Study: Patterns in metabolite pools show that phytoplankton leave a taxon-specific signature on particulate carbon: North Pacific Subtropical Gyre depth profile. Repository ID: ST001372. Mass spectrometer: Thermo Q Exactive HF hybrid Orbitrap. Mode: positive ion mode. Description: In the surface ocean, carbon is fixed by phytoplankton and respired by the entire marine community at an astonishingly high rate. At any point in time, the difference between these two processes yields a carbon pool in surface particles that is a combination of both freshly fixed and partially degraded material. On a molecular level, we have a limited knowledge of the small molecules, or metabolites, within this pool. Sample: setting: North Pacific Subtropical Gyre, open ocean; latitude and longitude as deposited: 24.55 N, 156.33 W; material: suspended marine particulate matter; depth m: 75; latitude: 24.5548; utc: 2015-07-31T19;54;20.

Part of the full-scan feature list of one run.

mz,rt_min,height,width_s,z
256.176,1.31,2.1e5,2,-
277.105,1.31,1.2e5,2,-
199.094,1.31,6.2e4,3,-
124.034,1.31,5.8e4,3,-
150.051,1.31,5.2e4,4,-
169.965,1.31,4.6e4,3,-
122.037,1.32,2.1e5,3,-
268.104,1.32,5.6e5,2,-
290.086,1.32,1.9e5,2,-
287.110,1.32,8.9e4,5,-
825.710,1.32,7.7e4,2,-
247.956,1.32,5.6e4,5,-
125.082,1.32,5.4e4,14,-
223.108,1.33,8.3e4,2,-
274.176,1.33,6.0e4,5,-
142.086,1.33,5.7e4,3,-
305.121,1.34,2.5e5,5,-
201.110,1.34,1.4e5,3,-
231.120,1.34,1.4e5,3,-
129.054,1.34,6.5e4,5,-
372.739,1.34,4.6e4,4,-
200.973,1.34,4.6e4,3,-
304.187,1.34,5.9e4,3,-
216.096,1.35,2.0e5,12,-
159.031,1.35,1.1e5,149,-
201.147,1.35,1.1e5,3,-
321.152,1.35,6.9e4,4,-
218.975,1.35,6.4e4,30,-
155.994,1.35,6.3e4,5,-
215.980,1.35,5.3e4,5,-
232.155,1.35,1.4e5,5,-
208.191,1.35,5.1e4,2,-
311.124,1.36,2.1e5,4,-
252.046,1.36,5.3e4,3,-
213.283,1.36,5.0e4,4,-
210.082,1.36,1.3e5,3,-
204.160,1.36,1.1e5,2,-
137.998,1.36,5.8e4,3,-
127.050,1.37,6.2e5,2,-
111.045,1.37,4.2e5,1,-
145.050,1.37,2.0e5,2,-
109.029,1.37,1.6e5,2,-
126.055,1.37,1.1e5,4,-
323.038,1.37,9.3e4,2,-
265.080,1.37,8.9e4,2,-
182.053,1.37,8.8e4,2,-
157.047,1.37,8.5e4,5,-
243.098,1.37,6.8e4,2,-
249.185,1.37,6.3e4,115,-
364.118,1.37,6.3e4,22,-
180.895,1.37,4.8e4,2,-
252.160,1.37,4.6e4,2,-
174.064,1.37,2.2e5,2,-
311.073,1.37,1.3e5,2,-
178.073,1.37,7.7e4,2,-
237.124,1.38,1.3e5,4,-
279.084,1.38,7.7e4,3,-
181.574,1.38,5.1e4,3,-
288.142,1.38,7.1e5,2,1
266.160,1.38,3.1e5,2,-
194.041,1.38,1.8e5,47,-
208.133,1.38,1.6e5,2,-
110.522,1.38,1.1e5,11,-
868.396,1.38,7.4e4,2,-
111.541,1.38,5.2e4,5,-
289.126,1.39,2.3e5,4,-
214.115,1.39,7.8e4,10,-
180.575,1.39,2.6e5,25,-
264.047,1.39,7.4e4,30,-
228.105,1.39,6.5e4,139,-
167.068,1.39,4.6e4,5,-
237.087,1.40,7.7e4,2,-
109.065,1.40,5.9e4,9,-
160.023,1.41,7.7e4,142,-
208.575,1.41,4.9e4,2,-
252.046,1.41,4.8e4,3,-
201.073,1.41,4.6e4,7,-
171.063,1.42,5.0e4,4,-
99.075,1.42,4.9e4,5,-
310.140,1.42,5.3e4,2,-
393.291,1.42,5.2e4,54,-
142.996,1.43,5.4e4,103,-
332.218,1.44,5.8e4,3,-
119.046,1.44,4.7e4,7,-
130.967,1.44,4.5e4,5,-
180.096,1.44,5.3e4,8,-
171.102,1.45,6.0e4,2,-
216.096,1.45,1.9e5,4,-
183.099,1.45,1.8e5,4,-
181.122,1.45,4.6e4,5,-
136.062,1.46,5.0e5,2,-
230.060,1.47,2.4e5,3,-
246.037,1.47,1.6e5,2,-
214.064,1.47,6.8e4,5,-
233.872,1.47,5.4e4,8,-
360.213,1.47,4.7e4,3,-
170.081,1.48,8.9e4,5,-
115.123,1.48,6.4e4,132,-
646.163,1.48,5.5e4,2,-
216.096,1.49,1.8e5,3,-
248.132,1.49,1.4e5,5,-
204.136,1.49,6.2e4,2,-
224.012,1.49,5.0e4,5,-
208.575,1.49,4.8e4,9,-
253.119,1.49,3.4e5,4,1
229.155,1.49,1.5e5,8,-
110.522,1.49,1.1e5,7,-
153.128,1.49,5.5e4,12,-
302.208,1.50,5.6e4,5,-
231.121,1.50,2.3e5,3,-
167.999,1.50,5.3e4,9,-
254.196,1.51,5.2e4,1,-
111.045,1.51,6.7e5,2,-
109.029,1.51,5.9e5,2,-
141.047,1.51,4.7e5,1,-
145.050,1.51,4.0e5,1,-
113.024,1.51,2.6e5,1,-
115.039,1.51,2.5e5,1,-
129.055,1.51,2.5e5,2,-
209.138,1.51,1.0e5,2,-
133.086,1.51,9.7e4,5,-
180.136,1.51,9.7e4,4,-
98.097,1.51,8.4e4,20,-
153.055,1.51,7.2e4,4,-
135.102,1.51,5.0e4,4,-
166.086,1.52,5.7e4,6,-
389.240,1.52,5.6e4,2,-
134.064,1.52,4.5e4,3,-
223.108,1.53,3.3e5,4,-
216.096,1.53,1.9e5,4,-
110.522,1.53,1.2e5,2,-
120.081,1.53,8.4e4,11,-
343.714,1.53,8.1e4,3,-
283.087,1.53,7.6e4,2,-
201.110,1.54,1.7e5,3,-
152.017,1.54,5.6e4,45,-
354.166,1.55,6.6e4,5,-
218.065,1.55,4.6e4,1,-
194.068,1.55,2.6e5,2,-
212.078,1.55,8.2e4,3,-
129.055,1.55,7.6e4,3,-
185.079,1.55,6.5e4,2,-
384.177,1.55,5.2e4,3,-
231.171,1.56,4.1e5,5,1
229.105,1.56,2.2e5,3,-
216.094,1.56,1.7e5,17,-
303.105,1.56,1.5e5,6,-
280.129,1.56,1.0e5,5,-
294.179,1.56,9.6e4,3,-
324.156,1.56,5.1e4,2,-
110.522,1.57,1.4e5,3,-
231.116,1.57,6.3e5,1,-
151.097,1.57,6.1e5,1,-
113.060,1.57,5.9e5,1,-
109.029,1.57,5.1e5,1,-
130.087,1.57,4.5e5,1,-
141.047,1.57,4.3e5,1,-
115.039,1.57,4.3e5,2,-
110.061,1.57,3.6e5,1,-
126.055,1.57,3.2e5,2,-
145.050,1.57,2.9e5,1,-
96.045,1.57,2.9e5,1,-
124.040,1.57,2.3e5,1,-
117.055,1.57,2.1e5,3,-
157.086,1.57,1.6e5,13,-
143.070,1.57,1.5e5,1,-
167.107,1.57,1.5e5,23,-
128.071,1.57,1.4e5,14,-
180.160,1.57,1.4e5,2,-
144.066,1.57,1.1e5,2,-
131.071,1.57,1.1e5,2,-
142.086,1.57,9.6e4,15,-
169.086,1.57,8.7e4,22,-
171.102,1.57,7.8e4,8,-
96.056,1.57,6.7e4,146,-
101.035,1.57,5.9e4,8,-
213.160,1.57,5.5e4,13,-
245.100,1.57,5.5e4,2,-
181.122,1.57,5.5e4,122,-
273.127,1.57,5.2e4,5,-
123.081,1.57,5.0e4,4,-
139.087,1.57,5.0e4,7,-
171.099,1.58,1.0e5,4,-
147.031,1.58,4.7e4,2,-
129.122,1.58,5.6e4,17,-
180.575,1.60,1.5e5,13,-
298.111,1.60,5.8e4,2,-
300.166,1.61,1.4e5,4,-
204.136,1.61,5.4e4,1,-
146.962,1.61,5.2e4,9,-
273.095,1.61,4.6e4,2,-
305.100,1.62,5.3e5,3,1
310.186,1.62,2.0e5,4,-
347.132,1.62,1.5e5,3,-
328.197,1.62,1.4e5,2,-
321.116,1.62,9.3e4,3,-
311.108,1.62,8.8e4,3,-
351.213,1.62,8.2e4,3,-
287.110,1.62,5.6e4,4,-
333.116,1.62,5.3e4,2,-
